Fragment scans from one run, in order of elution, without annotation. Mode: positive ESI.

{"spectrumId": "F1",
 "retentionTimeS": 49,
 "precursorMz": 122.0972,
 "ions": [[95.0339, 41], [105.0364, 167], [105.0694, 999], [106.0388, 42], [122.0984, 844]]}

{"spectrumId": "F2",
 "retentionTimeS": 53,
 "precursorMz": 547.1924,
 "ions": [[181.0018, 20], [191.0006, 20], [203.1596, 24], [233.0780, 204], [243.0563, 27], [243.0833, 24], [257.0022, 27], [269.1247, 32], [302.9991, 23], [307.0711, 24], [337.0432, 89], [337.1040, 999], [338.0441, 55], [338.0833, 146], [338.1074, 137], [339.0979, 50], [365.0937, 23], [365.1431, 37], [385.1122, 28], [391.0295, 26], [432.8719, 26]]}

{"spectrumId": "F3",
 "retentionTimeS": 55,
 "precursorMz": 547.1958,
 "ions": [[149.0409, 54], [162.8964, 32], [178.0892, 57], [207.0236, 50], [233.0797, 293], [234.0573, 35], [234.0854, 80], [248.8991, 36], [291.0374, 37], [305.1216, 32], [337.0257, 58], [337.0986, 999], [337.2379, 39], [338.0122, 37], [338.0353, 37], [338.0687, 71], [338.1149, 212], [340.0558, 33], [358.4160, 42], [365.0847, 46], [387.0451, 44], [511.1271, 39]]}

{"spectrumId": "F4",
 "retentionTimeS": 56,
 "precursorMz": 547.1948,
 "ions": [[207.1706, 33], [231.0399, 24], [233.0880, 136], [233.9941, 28], [266.0942, 32], [271.0855, 32], [283.0299, 25], [293.1097, 37], [336.9760, 34], [337.1026, 999], [337.1806, 23], [338.0531, 64], [338.1075, 291], [339.1064, 53], [362.9869, 22], [365.1339, 53], [377.1307, 43], [380.0915, 28], [381.0190, 24], [493.1295, 24], [499.2900, 24], [509.0961, 24]]}

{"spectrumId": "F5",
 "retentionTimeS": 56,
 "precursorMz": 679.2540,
 "ions": [[237.0101, 20], [292.0921, 38], [314.2930, 35], [337.1013, 394], [338.1039, 131], [340.1671, 37], [360.1141, 21], [365.0286, 41], [365.1362, 999], [366.0108, 54], [366.0979, 41], [366.1441, 330], [367.1147, 27], [367.1501, 40], [368.1504, 27], [391.0080, 25], [394.2401, 27], [492.9161, 25]]}

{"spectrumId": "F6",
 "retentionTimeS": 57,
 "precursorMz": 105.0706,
 "ions": [[95.0514, 999]]}

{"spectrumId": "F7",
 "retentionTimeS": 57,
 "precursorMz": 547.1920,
 "ions": [[149.0468, 52], [199.0544, 41], [231.1684, 53], [233.0467, 35], [233.0707, 40], [234.0736, 36], [262.1041, 43], [267.9902, 42], [283.0051, 30], [283.0316, 34], [296.0453, 39], [329.0378, 36], [332.6801, 35], [337.0299, 110], [337.0984, 999], [337.6629, 30], [338.1145, 248], [339.1155, 37], [366.1324, 40], [373.0171, 41], [376.0312, 34], [545.3426, 31]]}

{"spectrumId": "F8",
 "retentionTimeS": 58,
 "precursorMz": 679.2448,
 "ions": [[164.0596, 49], [243.0966, 87], [264.0761, 69], [273.7510, 35], [312.0394, 51], [320.0785, 45], [335.2088, 54], [337.1000, 608], [338.1072, 172], [339.1122, 47], [365.0597, 136], [365.1310, 999], [366.0497, 47], [366.1389, 222], [385.1060, 33], [416.1538, 32], [430.9155, 46], [439.9893, 36], [441.2582, 37], [489.0840, 77], [640.9961, 45], [677.1164, 45]]}

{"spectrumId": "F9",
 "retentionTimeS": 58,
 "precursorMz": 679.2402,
 "ions": [[163.0832, 22], [196.9876, 21], [337.1040, 488], [338.1110, 79], [355.1939, 21], [365.1355, 999], [366.1382, 216], [367.1495, 21], [368.1240, 22]]}

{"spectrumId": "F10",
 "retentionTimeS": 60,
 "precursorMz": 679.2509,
 "ions": [[163.0622, 43], [220.0328, 36], [259.9175, 31], [300.0894, 31], [302.0487, 46], [333.9081, 50], [337.0320, 52], [337.1006, 529], [338.1109, 139], [339.1148, 43], [343.1702, 53], [363.1649, 40], [365.0409, 91], [365.1381, 999], [366.1054, 154], [366.1363, 162], [367.0879, 40], [367.1284, 36], [371.0910, 65], [400.1978, 45], [497.0381, 29], [589.0461, 70]]}

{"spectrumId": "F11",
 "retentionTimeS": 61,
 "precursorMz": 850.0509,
 "ions": [[175.9894, 86], [220.9920, 94], [233.0789, 183], [341.9375, 112], [411.9202, 101], [431.9466, 166], [441.9658, 89], [471.9554, 136], [483.9868, 84], [543.9583, 212], [563.9338, 87], [563.9768, 180], [637.3583, 114], [655.9222, 124], [675.9319, 92], [675.9681, 160], [677.0002, 91], [807.8433, 123], [807.8975, 294], [808.0092, 999], [808.9551, 155], [808.9910, 257]]}

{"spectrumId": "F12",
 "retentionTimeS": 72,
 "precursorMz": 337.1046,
 "ions": [[155.9829, 41], [337.1042, 999]]}

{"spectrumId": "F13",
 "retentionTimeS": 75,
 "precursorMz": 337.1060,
 "ions": [[335.0294, 37], [337.1072, 999]]}

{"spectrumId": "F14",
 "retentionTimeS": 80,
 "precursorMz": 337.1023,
 "ions": [[335.1735, 71], [337.1034, 999]]}

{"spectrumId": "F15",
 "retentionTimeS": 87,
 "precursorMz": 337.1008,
 "ions": [[103.1262, 46], [337.1012, 999]]}

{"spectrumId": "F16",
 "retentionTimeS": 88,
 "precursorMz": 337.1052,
 "ions": [[201.0953, 162], [275.0960, 134], [337.1002, 999]]}

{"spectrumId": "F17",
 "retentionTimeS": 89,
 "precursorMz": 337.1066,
 "ions": [[183.0974, 42], [337.1024, 999]]}

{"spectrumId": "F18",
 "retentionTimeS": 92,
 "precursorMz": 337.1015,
 "ions": [[183.0895, 172], [337.1049, 999]]}

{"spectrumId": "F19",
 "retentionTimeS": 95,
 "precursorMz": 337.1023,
 "ions": [[326.4239, 42], [337.1056, 999]]}

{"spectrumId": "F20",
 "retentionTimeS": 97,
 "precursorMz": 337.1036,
 "ions": [[318.1964, 32], [337.1019, 999]]}

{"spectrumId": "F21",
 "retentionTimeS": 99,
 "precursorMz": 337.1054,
 "ions": [[319.1549, 51], [337.1034, 999]]}

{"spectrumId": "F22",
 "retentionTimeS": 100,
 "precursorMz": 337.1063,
 "ions": [[210.3712, 999]]}

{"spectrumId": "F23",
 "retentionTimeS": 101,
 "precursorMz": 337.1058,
 "ions": [[181.0670, 26], [337.1047, 999]]}

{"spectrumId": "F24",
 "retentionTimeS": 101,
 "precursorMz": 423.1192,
 "ions": [[139.0469, 154], [262.1426, 122], [266.1499, 113], [291.0310, 182], [291.0818, 999], [292.0503, 217], [292.0879, 107], [293.0764, 185], [293.7768, 41], [313.3336, 57], [356.1998, 107], [385.1093, 170], [407.2349, 138]]}

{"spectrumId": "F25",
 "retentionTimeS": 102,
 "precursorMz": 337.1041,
 "ions": [[183.0953, 122], [337.1063, 999]]}

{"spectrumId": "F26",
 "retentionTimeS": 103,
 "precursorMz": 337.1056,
 "ions": [[195.2753, 63], [337.1106, 999]]}

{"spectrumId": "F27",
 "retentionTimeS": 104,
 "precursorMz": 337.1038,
 "ions": [[177.0419, 64], [252.9648, 28], [300.1187, 68], [308.9516, 38], [337.1023, 999]]}

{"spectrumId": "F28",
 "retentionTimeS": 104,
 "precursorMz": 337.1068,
 "ions": [[290.1579, 89], [337.1108, 999]]}

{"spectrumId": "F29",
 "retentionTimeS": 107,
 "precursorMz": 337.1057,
 "ions": [[336.9808, 71], [337.0339, 129], [337.1016, 999]]}

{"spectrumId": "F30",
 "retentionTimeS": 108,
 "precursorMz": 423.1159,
 "ions": [[139.0402, 176], [147.0280, 91], [162.9816, 100], [165.0429, 75], [180.9924, 89], [189.0427, 140], [215.9771, 80], [223.0892, 82], [253.1128, 64], [261.0768, 58], [275.2514, 31], [291.0493, 156], [291.0855, 999], [291.8947, 25], [292.0286, 96], [292.0875, 291], [315.0691, 64], [421.1266, 80]]}

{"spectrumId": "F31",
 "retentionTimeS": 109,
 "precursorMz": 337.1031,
 "ions": [[336.9917, 52], [337.0519, 259], [337.1043, 999]]}

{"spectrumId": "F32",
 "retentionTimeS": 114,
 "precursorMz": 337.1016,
 "ions": [[183.5761, 18], [337.0998, 999]]}

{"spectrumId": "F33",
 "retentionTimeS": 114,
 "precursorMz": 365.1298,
 "ions": [[149.0436, 930], [160.0834, 999], [191.0503, 879], [303.1371, 861]]}

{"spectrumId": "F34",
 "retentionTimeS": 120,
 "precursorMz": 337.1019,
 "ions": [[163.0586, 124], [291.1324, 65], [299.1850, 159], [337.0987, 999]]}

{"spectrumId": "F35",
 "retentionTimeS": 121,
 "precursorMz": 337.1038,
 "ions": [[213.2835, 38], [236.1302, 66], [337.1002, 999]]}

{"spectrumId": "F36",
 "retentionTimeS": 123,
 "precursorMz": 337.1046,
 "ions": [[337.0996, 999]]}

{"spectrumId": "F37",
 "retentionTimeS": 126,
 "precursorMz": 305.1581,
 "ions": [[240.0807, 152], [244.1053, 81], [305.1617, 999]]}

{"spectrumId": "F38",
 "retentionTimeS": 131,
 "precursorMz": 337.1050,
 "ions": [[166.0566, 999], [318.2225, 622], [319.1125, 829]]}

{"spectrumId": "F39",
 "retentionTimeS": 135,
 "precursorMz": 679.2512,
 "ions": [[184.1354, 67], [209.0826, 40], [226.1014, 48], [237.0305, 30], [243.0445, 53], [243.0972, 29], [243.9372, 38], [251.2833, 45], [285.0212, 51], [315.0902, 32], [337.0373, 97], [337.1091, 374], [338.1050, 73], [339.1086, 65], [365.0829, 62], [365.1395, 999], [366.1422, 192], [367.0747, 61], [367.1474, 30], [369.1702, 27], [597.9679, 34], [663.2242, 38]]}

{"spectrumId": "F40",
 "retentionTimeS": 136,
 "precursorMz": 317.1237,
 "ions": [[129.1020, 151], [149.0176, 153], [149.0618, 681], [150.0595, 255], [156.1166, 132], [167.0685, 179], [194.0555, 363], [197.0843, 378], [198.0829, 128], [209.0795, 999], [210.0847, 141], [227.0931, 474], [228.0974, 335], [235.0862, 212], [251.0800, 173], [263.0824, 223], [267.1755, 126], [281.0591, 242], [281.0886, 487], [281.1111, 296], [299.1186, 180], [317.1212, 177]]}

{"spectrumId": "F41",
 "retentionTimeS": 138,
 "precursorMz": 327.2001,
 "ions": [[107.0472, 627], [133.0762, 976], [149.0376, 453], [177.1161, 999], [178.1194, 639], [195.1205, 523], [205.0636, 639], [221.1282, 859], [307.1683, 290], [309.1040, 581], [309.1896, 500], [310.1737, 639], [325.1966, 546]]}

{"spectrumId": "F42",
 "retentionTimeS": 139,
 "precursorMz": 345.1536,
 "ions": [[105.0320, 72], [110.0702, 199], [133.0878, 135], [156.0744, 192], [163.0746, 323], [179.0897, 44], [180.0778, 51], [185.0769, 94], [190.0860, 75], [197.0978, 46], [208.0886, 64], [211.0694, 59], [221.1424, 52], [224.0387, 46], [224.0698, 47], [283.1577, 71], [314.1808, 61], [327.1739, 162], [327.2075, 328], [328.1503, 82], [328.2002, 71], [345.1526, 999]]}

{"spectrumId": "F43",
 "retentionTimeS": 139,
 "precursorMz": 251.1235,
 "ions": [[205.0971, 999], [249.1185, 924]]}

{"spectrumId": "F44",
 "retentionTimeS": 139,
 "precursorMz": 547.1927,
 "ions": [[105.0176, 156], [115.9627, 121], [123.0842, 100], [149.0656, 167], [233.0810, 474], [234.0757, 94], [235.0883, 135], [241.0865, 140], [247.1934, 105], [313.0936, 164], [335.1452, 132], [336.9486, 108], [337.0463, 259], [337.0910, 999], [337.9209, 156], [338.0060, 78], [338.1017, 205], [345.1136, 97], [415.1180, 191], [418.0833, 164], [458.1237, 100], [515.1906, 154]]}

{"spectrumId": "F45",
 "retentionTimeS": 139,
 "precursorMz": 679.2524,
 "ions": [[121.0626, 65], [203.0798, 118], [212.0850, 118], [257.1429, 137], [275.1143, 76], [309.0610, 126], [312.1180, 63], [316.1205, 89], [337.0324, 76], [337.1023, 666], [338.1020, 68], [347.1591, 68], [353.0424, 72], [365.1000, 383], [365.1318, 999], [366.1046, 139], [367.0804, 67], [465.1429, 174], [511.1066, 72], [520.2307, 100], [547.0681, 131], [677.3532, 65]]}

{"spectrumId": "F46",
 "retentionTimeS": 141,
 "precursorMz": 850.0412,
 "ions": [[200.1250, 118], [212.0479, 215], [212.1087, 185], [228.9066, 130], [256.9784, 130], [276.9705, 133], [317.9125, 145], [452.9203, 136], [544.9384, 103], [563.9672, 124], [568.2823, 103], [675.8212, 194], [675.9700, 154], [694.9755, 151], [715.9583, 109], [780.8798, 109], [789.9064, 164], [790.0108, 109], [807.7189, 142], [807.9880, 999], [808.0748, 191], [850.0500, 236]]}

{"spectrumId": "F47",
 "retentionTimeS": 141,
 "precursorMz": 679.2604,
 "ions": [[139.0722, 89], [183.1051, 42], [195.1119, 53], [219.0713, 63], [319.0424, 53], [337.0012, 61], [337.1019, 408], [338.0816, 38], [338.1178, 148], [352.1066, 23], [353.2023, 48], [365.0739, 87], [365.1349, 999], [366.0262, 44], [366.1335, 316], [367.1093, 44], [367.1481, 105], [455.1329, 60], [597.9167, 47], [676.3668, 51]]}

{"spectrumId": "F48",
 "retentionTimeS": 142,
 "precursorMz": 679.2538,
 "ions": [[168.0634, 109], [298.9856, 73], [309.1361, 86], [329.1084, 87], [335.1101, 48], [337.0089, 65], [337.1030, 557], [338.1179, 154], [339.1247, 81], [363.1032, 56], [365.0027, 68], [365.1353, 999], [366.0927, 79], [366.1407, 356], [367.1185, 89], [367.1409, 96], [397.0481, 70], [413.1387, 67], [437.1300, 67], [580.1919, 81], [597.9180, 64], [598.9388, 107]]}

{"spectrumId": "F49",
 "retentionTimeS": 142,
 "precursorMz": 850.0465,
 "ions": [[127.1068, 198], [229.9759, 166], [259.0511, 113], [298.0833, 176], [315.0909, 194], [345.1273, 141], [349.0051, 138], [391.0504, 127], [431.9650, 145], [543.9566, 307], [562.2365, 145], [563.9781, 166], [634.1443, 124], [655.9565, 113], [656.9822, 166], [670.4478, 102], [675.9728, 120], [807.9946, 999], [808.8197, 258], [808.9892, 314], [816.2086, 155], [850.0381, 692]]}

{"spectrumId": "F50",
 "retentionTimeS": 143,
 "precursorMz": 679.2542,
 "ions": [[197.0800, 44], [241.9090, 44], [289.1076, 38], [307.1096, 39], [323.1613, 85], [330.1405, 69], [337.0789, 204], [337.1048, 341], [338.0504, 46], [338.1150, 149], [339.1455, 63], [343.1468, 39], [355.1024, 44], [359.1338, 55], [365.0762, 66], [365.1373, 999], [366.1296, 188], [383.0895, 41], [399.1664, 50], [405.1536, 50], [448.2094, 46], [597.8932, 46]]}

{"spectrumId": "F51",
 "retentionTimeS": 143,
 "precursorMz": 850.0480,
 "ions": [[227.9232, 229], [239.9464, 177], [256.9241, 168], [271.0561, 174], [321.9198, 174], [337.9517, 189], [348.9802, 180], [350.9539, 192], [358.1352, 220], [389.9486, 171], [411.8320, 162], [432.9215, 202], [481.9399, 199], [561.9665, 177], [563.9642, 183], [607.9896, 205], [655.9882, 199], [695.9657, 208], [705.9985, 177], [807.9605, 492], [808.0084, 999], [810.0337, 211]]}

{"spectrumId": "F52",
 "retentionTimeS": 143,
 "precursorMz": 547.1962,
 "ions": [[149.0684, 151], [163.0619, 299], [241.1547, 160], [242.1082, 166], [251.1188, 138], [263.0869, 160], [283.1526, 251], [292.1193, 145], [303.0456, 88], [306.1698, 166], [309.2678, 85], [337.0659, 352], [337.1001, 999], [338.0578, 361], [338.1236, 204], [345.0551, 113], [358.2137, 182], [365.1450, 135], [398.1234, 207], [439.1943, 166], [459.1361, 116], [532.1653, 176]]}

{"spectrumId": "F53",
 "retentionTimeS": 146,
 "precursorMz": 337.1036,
 "ions": [[121.1419, 83], [193.1407, 81], [209.0734, 96], [212.0866, 131], [265.1516, 33], [307.1432, 86], [337.0995, 999]]}

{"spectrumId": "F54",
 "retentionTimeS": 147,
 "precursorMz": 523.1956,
 "ions": [[182.9818, 55], [189.0555, 55], [189.1034, 75], [192.9703, 38], [249.0845, 103], [259.0623, 45], [265.1324, 100], [281.1418, 70], [283.1062, 55], [283.1383, 67], [310.9878, 58], [331.3685, 36], [332.2933, 29], [337.1032, 999], [337.1695, 59], [338.0277, 59], [338.0823, 47], [338.1147, 106], [338.9372, 55], [339.0875, 85], [461.1297, 54], [472.1893, 40]]}

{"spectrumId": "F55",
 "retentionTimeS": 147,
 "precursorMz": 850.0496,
 "ions": [[139.0455, 198], [250.9040, 205], [270.0809, 171], [287.9992, 168], [358.0543, 219], [366.0626, 154], [452.9537, 178], [464.1196, 168], [471.9482, 236], [485.1648, 150], [491.0918, 233], [512.1757, 150], [551.0518, 181], [564.9781, 168], [655.7181, 175], [663.4477, 181], [696.0440, 140], [807.8701, 260], [807.9927, 999], [808.9828, 274], [809.0512, 188], [850.0509, 431]]}

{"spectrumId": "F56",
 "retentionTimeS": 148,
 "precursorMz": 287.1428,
 "ions": [[123.0835, 204], [163.0750, 457], [166.9988, 53], [167.0693, 568], [168.0700, 186], [172.0575, 999], [187.0810, 235], [193.0752, 89], [195.0993, 462], [213.0362, 169], [213.0816, 200], [213.1174, 186], [214.0324, 395], [268.1142, 107], [287.1392, 244]]}

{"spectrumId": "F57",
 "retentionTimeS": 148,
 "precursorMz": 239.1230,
 "ions": [[163.0713, 999], [166.0787, 642], [220.2310, 728]]}

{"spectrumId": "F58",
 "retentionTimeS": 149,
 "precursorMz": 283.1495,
 "ions": [[121.0352, 99], [125.0902, 95], [197.1238, 45], [225.2221, 70], [247.2121, 72], [265.1419, 103], [265.2203, 119], [266.2562, 36], [281.1408, 121], [283.1522, 999]]}

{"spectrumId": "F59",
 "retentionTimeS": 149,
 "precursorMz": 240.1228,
 "ions": [[99.1119, 72], [105.0337, 87], [126.0420, 85], [126.0543, 75], [135.0865, 105], [163.0760, 72], [195.1268, 58], [221.0882, 75], [223.0896, 104], [223.1745, 56], [240.1241, 999]]}

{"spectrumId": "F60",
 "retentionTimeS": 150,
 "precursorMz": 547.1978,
 "ions": [[126.0888, 82], [163.0619, 63], [193.0574, 60], [225.1503, 115], [235.0810, 74], [242.1193, 82], [247.0653, 105], [261.1128, 84], [283.1537, 58], [303.1307, 125], [305.1336, 77], [307.1227, 99], [313.0611, 63], [337.0245, 190], [337.1111, 999], [337.9604, 50], [338.1051, 355], [339.0922, 99], [365.0929, 72], [415.1112, 55], [527.1116, 67], [529.1818, 60]]}

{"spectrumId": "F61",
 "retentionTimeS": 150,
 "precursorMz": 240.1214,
 "ions": [[97.0307, 84], [97.1045, 133], [99.0504, 202], [105.0340, 133], [122.0994, 194], [143.1038, 128], [163.0669, 192], [181.0814, 121], [182.1144, 27], [193.1069, 140], [222.1063, 150], [223.1026, 108], [223.2039, 91], [240.1226, 999]]}

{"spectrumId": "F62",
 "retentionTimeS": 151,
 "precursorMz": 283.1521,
 "ions": [[99.0428, 90], [99.0677, 66], [111.0446, 88], [152.0722, 83], [157.1260, 61], [181.1602, 92], [189.1221, 118], [201.1162, 113], [205.1259, 101], [219.0699, 82], [220.9020, 75], [242.9579, 88], [248.2336, 80], [263.1211, 95], [265.0800, 71], [265.1322, 102], [265.2391, 94], [266.1361, 40], [266.2684, 31], [281.1416, 104], [283.1484, 999]]}

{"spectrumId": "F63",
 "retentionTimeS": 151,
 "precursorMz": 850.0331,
 "ions": [[112.0358, 116], [248.9013, 140], [324.9300, 95], [359.9620, 168], [408.1410, 116], [432.8655, 136], [456.9626, 91], [475.1822, 97], [502.0071, 145], [536.1693, 93], [543.9427, 220], [577.1981, 97], [592.2004, 93], [606.2185, 104], [675.9597, 213], [807.7906, 91], [807.8961, 380], [807.9944, 999], [808.9490, 113], [808.9874, 274], [809.0417, 150], [850.0261, 313]]}

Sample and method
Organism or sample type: Homo sapiens
Acquired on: maXis
Preparation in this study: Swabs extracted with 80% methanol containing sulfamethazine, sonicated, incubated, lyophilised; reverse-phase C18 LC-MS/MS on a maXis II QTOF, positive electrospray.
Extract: 80% methanol
Treatment: decomposition of donor body outdoors
Material: skin swab
Method: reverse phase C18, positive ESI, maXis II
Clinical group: deceased
Project: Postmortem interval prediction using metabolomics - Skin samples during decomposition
